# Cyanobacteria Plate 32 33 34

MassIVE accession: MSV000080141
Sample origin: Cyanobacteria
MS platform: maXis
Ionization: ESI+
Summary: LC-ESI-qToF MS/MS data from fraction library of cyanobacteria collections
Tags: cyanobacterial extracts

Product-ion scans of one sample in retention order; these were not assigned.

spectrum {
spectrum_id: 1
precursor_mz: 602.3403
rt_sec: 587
|m/z|Intensität|
|:-:|:-:|
|298.1575|6|
|402.2230|46|
|403.2247|12|
|464.2373|100|
|465.2407|41|
|466.2422|10|
|478.2544|7|
|479.2601|55|
|480.2684|37|
|481.2706|12|
}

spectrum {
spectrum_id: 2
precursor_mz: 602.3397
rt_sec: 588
|m/z|Intensität|
|:-:|:-:|
|360.1735|6|
|402.2216|52|
|403.2244|16|
|464.2376|100|
|465.2376|51|
|466.2459|12|
|479.2598|44|
|480.2652|54|
|481.2733|12|
|482.2725|9|
}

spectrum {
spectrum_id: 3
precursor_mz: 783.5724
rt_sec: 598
|m/z|Intensität|
|:-:|:-:|
|301.1408|10|
|302.1466|5|
|391.2799|4|
|391.3249|3|
|393.2962|100|
|394.3000|31|
|395.3032|10|
|413.2664|69|
|414.2713|24|
|415.2680|5|
}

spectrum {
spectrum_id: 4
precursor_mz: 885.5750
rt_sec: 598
|m/z|Intensität|
|:-:|:-:|
|189.0141|6|
|413.2657|42|
|414.2684|7|
|494.5606|6|
|495.2990|100|
|495.3766|6|
|495.5530|5|
|496.3026|43|
|609.2451|5|
|885.5751|12|
}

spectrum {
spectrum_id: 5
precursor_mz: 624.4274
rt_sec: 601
|m/z|Intensität|
|:-:|:-:|
|173.0994|6|
|246.9203|6|
|267.9399|7|
|333.2021|17|
|334.2122|8|
|477.9907|10|
|540.0003|6|
|558.0132|8|
|622.0286|100|
|624.4256|12|
}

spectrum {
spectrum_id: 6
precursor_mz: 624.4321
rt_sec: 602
|m/z|Intensität|
|:-:|:-:|
|172.0972|6|
|331.9480|6|
|333.2039|13|
|351.9592|7|
|393.9707|6|
|475.9881|8|
|540.0021|14|
|558.0156|8|
|622.0287|100|
|624.4324|7|
}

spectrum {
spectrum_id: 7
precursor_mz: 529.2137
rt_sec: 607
|m/z|Intensität|
|:-:|:-:|
|161.0610|3|
|385.3060|34|
|386.3081|11|
|465.2122|3|
|527.2134|59|
|529.2142|100|
}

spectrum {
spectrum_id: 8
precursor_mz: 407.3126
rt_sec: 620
|m/z|Intensität|
|:-:|:-:|
|277.2494|3|
|405.3272|5|
|407.3132|100|
}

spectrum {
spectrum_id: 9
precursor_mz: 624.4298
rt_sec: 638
|m/z|Intensität|
|:-:|:-:|
|209.1098|6|
|269.9350|6|
|345.2021|6|
|393.9722|6|
|449.3033|7|
|475.9859|11|
|539.9993|9|
|541.0034|8|
|622.0304|100|
|622.4326|9|
}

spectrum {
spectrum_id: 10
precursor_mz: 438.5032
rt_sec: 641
|m/z|Intensität|
|:-:|:-:|
|418.2501|5|
|438.5012|100|
}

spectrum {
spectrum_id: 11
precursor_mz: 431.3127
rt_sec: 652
|m/z|Intensität|
|:-:|:-:|
|165.0883|5|
|279.2647|11|
|361.2706|24|
|429.2287|8|
|429.2928|5|
|431.3115|100|
}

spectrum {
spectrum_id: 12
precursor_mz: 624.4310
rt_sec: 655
|m/z|Intensität|
|:-:|:-:|
|290.9245|9|
|329.9518|9|
|393.9718|10|
|540.0098|10|
|558.0156|8|
|621.4360|21|
|621.5127|8|
|622.0303|100|
|622.4349|16|
|624.4293|27|
}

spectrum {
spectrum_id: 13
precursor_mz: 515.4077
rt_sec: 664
|m/z|Intensität|
|:-:|:-:|
|193.1202|100|
|194.1241|13|
|237.1099|82|
|238.1154|10|
|318.7858|7|
|471.4239|4|
|489.8064|4|
|490.8184|7|
|513.3877|6|
|515.4073|75|
}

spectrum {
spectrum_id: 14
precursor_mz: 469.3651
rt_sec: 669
|m/z|Intensität|
|:-:|:-:|
|172.0941|4|
|466.3781|5|
|466.5363|24|
|467.5362|21|
|469.3658|100|
}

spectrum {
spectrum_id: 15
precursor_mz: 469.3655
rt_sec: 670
|m/z|Intensität|
|:-:|:-:|
|254.1033|4|
|466.5346|20|
|467.5353|13|
|469.3647|100|
}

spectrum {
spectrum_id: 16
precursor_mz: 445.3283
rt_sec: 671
|m/z|Intensität|
|:-:|:-:|
|443.3358|5|
|445.3288|100|
}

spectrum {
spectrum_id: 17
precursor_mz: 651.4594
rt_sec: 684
|m/z|Intensität|
|:-:|:-:|
|131.0845|6|
|254.0971|7|
|305.1520|5|
|313.2088|6|
|361.2356|10|
|373.2363|14|
|591.4378|9|
|648.4813|7|
|649.4672|10|
|651.4577|100|
}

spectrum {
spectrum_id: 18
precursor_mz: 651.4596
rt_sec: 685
|m/z|Intensität|
|:-:|:-:|
|93.0693|5|
|105.0709|8|
|109.1033|5|
|121.1011|4|
|135.1172|7|
|149.1298|5|
|373.2341|8|
|591.4359|8|
|649.4651|10|
|651.4600|100|
}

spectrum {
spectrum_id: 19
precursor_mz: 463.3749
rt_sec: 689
|m/z|Intensität|
|:-:|:-:|
|172.0984|4|
|461.3625|4|
|463.3748|100|
}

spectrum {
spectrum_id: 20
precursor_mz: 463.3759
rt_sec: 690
|m/z|Intensität|
|:-:|:-:|
|191.0287|2|
|226.9581|3|
|376.1651|3|
|377.1653|2|
|463.3754|100|
}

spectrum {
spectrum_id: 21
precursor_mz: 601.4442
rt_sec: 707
|m/z|Intensität|
|:-:|:-:|
|107.0864|9|
|123.0921|6|
|124.0875|6|
|135.1225|8|
|291.2300|4|
|362.9272|6|
|373.2386|7|
|598.4557|8|
|599.4656|13|
|601.4460|100|
}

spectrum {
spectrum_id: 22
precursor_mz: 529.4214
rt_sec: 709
|m/z|Intensität|
|:-:|:-:|
|527.4056|5|
|529.4224|100|
}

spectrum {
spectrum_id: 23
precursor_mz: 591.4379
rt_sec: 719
|m/z|Intensität|
|:-:|:-:|
|135.1174|7|
|301.2120|38|
|302.2175|8|
|313.2122|100|
|314.2143|21|
|591.4371|45|
}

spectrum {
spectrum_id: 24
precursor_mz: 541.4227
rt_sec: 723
|m/z|Intensität|
|:-:|:-:|
|135.0022|11|
|539.4134|11|
|541.4240|100|
}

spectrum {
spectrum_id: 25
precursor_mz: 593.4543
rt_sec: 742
|m/z|Intensität|
|:-:|:-:|
|301.2137|8|
|313.2122|8|
|591.4489|10|
|593.4547|100|
}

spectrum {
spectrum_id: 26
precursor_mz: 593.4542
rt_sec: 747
|m/z|Intensität|
|:-:|:-:|
|313.2153|5|
|320.8677|3|
|590.4057|2|
|591.4465|4|
|593.4527|100|
}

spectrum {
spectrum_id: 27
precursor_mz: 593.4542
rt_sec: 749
|m/z|Intensität|
|:-:|:-:|
|301.2162|3|
|591.4290|3|
|593.4523|100|
}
